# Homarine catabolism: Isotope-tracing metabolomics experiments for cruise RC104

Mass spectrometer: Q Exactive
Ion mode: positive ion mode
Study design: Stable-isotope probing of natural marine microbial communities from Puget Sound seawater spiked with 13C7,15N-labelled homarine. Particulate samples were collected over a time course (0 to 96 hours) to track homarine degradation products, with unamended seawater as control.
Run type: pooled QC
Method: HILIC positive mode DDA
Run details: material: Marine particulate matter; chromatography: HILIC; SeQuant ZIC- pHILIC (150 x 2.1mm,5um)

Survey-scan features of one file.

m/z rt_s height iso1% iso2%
296.0514 9 8.3e3 - -
84.0580 18 3.8e4 - -
195.1225 33 7.6e3 - -
195.1227 55 7.9e3 - -
216.0964 72 9.2e3 - -
522.2941 78 2.1e4 - -
640.3175 79 1.0e4 - -
460.2689 81 4.1e4 - -
464.2524 81 2.7e4 20 -
442.3374 81 1.8e4 - -
335.0104 81 1.3e4 - -
684.3435 81 9.5e3 - -
473.2645 82 1.1e4 - -
243.1828 84 4.0e4 32 -
314.2687 84 3.1e4 - -
334.2374 84 2.7e4 25 -
406.2107 84 2.2e4 - -
479.2995 84 1.5e4 - -
456.2236 84 1.3e4 - -
165.0702 84 1.3e4 - -
404.2793 84 1.3e4 - -
362.2686 84 1.0e4 - -
301.2160 85 2.4e4 - -
367.2687 85 1.4e4 - -
341.2108 85 1.3e4 - -
318.2426 85 7.8e3 - -
596.3276 85 7.7e3 - -
415.2111 87 2.8e4 - -
478.2646 87 2.8e4 28 -
586.3069 87 1.9e4 - -
461.2723 87 1.1e4 - -
464.2127 87 8.8e3 - -
336.2530 88 4.8e4 22 -
308.2217 88 4.4e4 - -
333.2058 88 3.8e4 - -
269.2109 88 3.7e4 - -
265.1796 88 3.5e4 - -
338.2687 88 2.7e4 - -
312.2530 88 2.2e4 - -
325.2368 88 2.1e4 - -
